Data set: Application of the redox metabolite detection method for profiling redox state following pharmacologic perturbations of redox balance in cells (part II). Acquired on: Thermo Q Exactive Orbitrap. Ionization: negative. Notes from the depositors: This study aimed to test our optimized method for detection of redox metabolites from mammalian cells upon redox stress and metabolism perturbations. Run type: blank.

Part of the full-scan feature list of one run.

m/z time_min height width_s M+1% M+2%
344.914 15.98 1.7e4 7 - -
312.910 15.98 1.5e4 13 - -
247.912 16.02 3.2e4 17 - -
170.082 16.02 2.1e4 42 - -
107.934 16.02 1.9e4 18 - -
153.031 16.02 1.8e4 42 - -
125.900 16.02 1.8e4 11 - -
223.077 16.02 1.8e4 9 - -
274.925 16.02 1.8e4 17 - -
114.056 16.02 1.7e4 18 - -
210.918 16.02 1.7e4 13 - -
126.031 16.05 2.5e4 70 - -
227.072 16.05 2.3e4 10 - -
187.061 16.05 2.2e4 55 - -
198.990 16.05 1.5e4 42 - -
190.919 16.09 2.7e4 147 - -
227.916 16.09 1.9e4 20 - -
256.911 16.09 1.8e4 11 - -
370.861 16.09 1.5e4 16 - -
132.868 16.12 2.0e4 11 - -
173.958 16.12 1.6e4 18 - -
140.035 16.12 1.6e4 24 - -
114.952 16.16 2.6e4 26 - -
254.926 16.16 2.4e4 11 - -
105.056 16.16 1.9e4 11 - -
151.077 16.16 1.7e4 50 - -
93.018 16.16 1.6e4 11 - -
315.885 16.16 1.6e4 14 - -
194.082 16.20 2.6e4 61 - -
88.040 16.20 2.4e4 68 - -
114.056 16.20 2.2e4 15 - -
279.233 16.20 1.8e4 11 - -
163.077 16.20 1.8e4 13 - -
250.153 16.20 1.8e4 7 - -
136.962 16.20 1.8e4 68 - -
490.874 16.20 1.6e4 9 - -
330.870 16.20 1.6e4 9 - -
164.940 16.20 1.5e4 31 - -
322.899 16.20 1.4e4 13 - -
234.933 16.23 2.2e4 9 - -
74.025 16.23 2.1e4 42 - -
277.145 16.23 2.0e4 54 - -
194.940 16.23 2.0e4 11 - -
118.009 16.23 1.5e4 9 - -
123.056 16.27 2.1e4 24 - -
152.989 16.27 2.1e4 15 - -
127.040 16.27 1.9e4 50 - -
268.071 16.27 1.8e4 11 - -
173.119 16.27 1.7e4 22 - -
93.018 16.31 1.5e4 13 - -
227.916 16.34 3.3e4 6 - -
199.134 16.34 2.1e4 15 - -
157.051 16.34 2.0e4 13 - -
298.047 16.34 1.7e4 18 - -
124.040 16.38 2.8e4 15 - -
116.072 16.38 2.5e4 33 - -
92.025 16.38 2.0e4 22 - -
198.005 16.38 1.7e4 11 - -
166.051 16.38 1.6e4 18 - -
103.040 16.42 2.5e4 136 - -
224.948 16.42 2.5e4 39 - -
153.092 16.42 2.1e4 175 - -
170.082 16.42 2.0e4 53 - -
117.056 16.42 2.0e4 20 - -
228.205 16.42 1.8e4 17 - -
166.015 16.42 1.7e4 39 - -
134.973 16.42 1.6e4 9 - -
173.082 16.42 1.5e4 9 - -
223.077 16.42 1.5e4 8 - -
297.886 16.42 1.5e4 18 - -
125.061 16.42 1.5e4 11 - -
338.896 16.42 1.4e4 11 - -
224.083 16.45 2.8e4 4 - -
316.883 16.45 1.7e4 15 - -
93.019 16.45 1.7e4 9 - -
255.901 16.45 1.7e4 13 - -
174.966 16.45 1.6e4 15 - -
322.863 16.45 1.6e4 35 - -
298.871 16.45 1.5e4 20 - -
227.129 16.45 1.5e4 28 - -
211.134 16.49 2.2e4 42 - -
114.020 16.49 2.0e4 22 - -
201.114 16.49 2.0e4 24 - -
344.853 16.49 1.5e4 10 - -
156.940 16.49 1.5e4 33 - -
258.948 16.53 2.3e4 7 - -
232.900 16.53 2.0e4 8 - -
72.993 16.53 1.7e4 9 - -
121.041 16.56 1.8e4 31 - -
173.046 16.56 1.8e4 13 - -
134.982 16.56 1.7e4 13 - -
119.035 16.56 1.5e4 9 - -
145.014 16.56 1.4e4 15 - -
216.935 16.60 3.0e4 164 - -
199.134 16.60 2.2e4 11 - -
159.103 16.60 2.1e4 26 - -
340.897 16.60 2.1e4 7 - -
194.940 16.60 1.6e4 20 - -
114.056 16.64 1.7e4 15 - -
139.077 16.64 1.6e4 20 - -
123.056 16.64 1.5e4 26 - -
247.171 16.64 1.4e4 9 - -
410.837 16.66 1.5e4 33 - -
300.917 16.67 1.9e4 9 - -
93.001 16.67 1.8e4 53 - -
93.019 16.67 1.8e4 9 - -
121.066 16.67 1.7e4 22 - -
190.943 16.67 1.7e4 11 - -
356.868 16.67 1.7e4 10 - -
154.972 16.67 1.5e4 22 - -
268.920 16.67 1.5e4 11 - -
96.977 16.71 3.2e4 31 - -
155.072 16.71 2.6e4 42 - -
177.129 16.71 2.5e4 103 - -
159.066 16.71 2.4e4 105 - -
198.990 16.71 2.1e4 13 - -
306.921 16.71 2.0e4 7 - -
252.944 16.71 1.9e4 78 - -
251.947 16.71 1.8e4 17 - -
170.102 16.71 1.8e4 13 - -
300.894 16.71 1.6e4 7 - -
265.164 16.71 1.6e4 12 - -
125.900 16.71 1.5e4 13 - -
242.176 16.71 1.5e4 11 - -
168.013 16.75 2.5e4 33 - -
103.999 16.75 1.8e4 11 - -
86.025 16.75 1.8e4 28 - -
130.096 16.75 1.7e4 33 - -
74.033 16.75 1.6e4 37 - -
394.965 16.75 1.6e4 13 - -
416.841 16.78 2.1e4 18 - -
250.153 16.78 2.1e4 11 - -
156.949 16.78 1.7e4 9 - -
370.893 16.78 1.7e4 9 - -
208.954 16.78 1.7e4 13 - -
288.895 16.78 1.6e4 11 - -
166.015 16.78 1.5e4 13 - -
210.918 16.78 1.4e4 13 - -
131.072 16.82 2.1e4 35 - -
174.941 16.82 1.8e4 94 - -
112.040 16.82 1.6e4 59 - -
201.077 16.82 1.5e4 22 - -
212.951 16.85 2.6e4 79 - -
274.925 16.85 2.5e4 12 - -
278.941 16.85 2.0e4 7 - -
256.910 16.85 1.8e4 12 - -
203.929 16.85 1.8e4 13 - -
180.067 16.85 1.7e4 9 - -
117.056 16.85 1.7e4 26 - -
276.914 16.85 1.5e4 13 - -
198.005 16.85 1.5e4 24 - -
91.040 16.89 3.2e4 232 - -
300.905 16.89 2.1e4 6 - -
248.973 16.93 2.6e4 9 - -
143.035 16.93 2.2e4 33 - -
119.035 16.93 1.7e4 11 - -
262.153 16.93 1.6e4 5 - -
372.877 16.93 1.4e4 26 - -
272.917 16.93 1.4e4 16 - -
235.905 16.96 2.0e4 8 - -
374.874 16.96 1.8e4 7 - -
288.895 16.96 1.6e4 9 - -
132.868 16.96 1.6e4 9 - -
145.087 16.96 1.6e4 11 - -
125.061 16.96 1.5e4 37 - -
173.978 16.96 1.5e4 18 - -
173.118 16.96 1.5e4 13 - -
300.894 17.00 2.5e4 4 - -
211.134 17.00 1.8e4 35 - -
134.982 17.00 1.6e4 24 - -
107.934 17.00 1.5e4 50 - -
221.182 17.00 1.5e4 15 - -
261.132 17.00 1.4e4 7 - -
227.916 17.04 2.2e4 15 - -
166.041 17.04 1.8e4 24 - -
139.077 17.04 1.7e4 13 - -
426.969 17.04 1.6e4 9 - -
264.896 17.04 1.6e4 25 - -
370.893 17.04 1.5e4 19 - -
153.031 17.07 2.3e4 13 - -
116.072 17.07 2.1e4 42 - -
213.143 17.07 2.0e4 39 - -
238.889 17.07 1.7e4 13 - -
164.940 17.07 1.6e4 18 - -
156.067 17.07 1.5e4 35 - -
96.977 17.11 2.6e4 11 - -
268.071 17.11 2.4e4 6 - -
248.973 17.11 2.3e4 21 - -
140.036 17.11 2.0e4 15 - -
154.972 17.11 2.0e4 28 - -
208.954 17.11 1.6e4 11 - -
163.077 17.11 1.5e4 15 - -
168.013 17.15 2.3e4 20 - -
150.002 17.15 2.2e4 37 - -
169.087 17.15 2.2e4 13 - -
129.039 17.15 2.1e4 53 - -
298.047 17.15 2.0e4 8 - -
108.046 17.15 1.7e4 13 - -
141.056 17.15 1.6e4 24 - -
355.188 17.17 1.5e4 19 - -
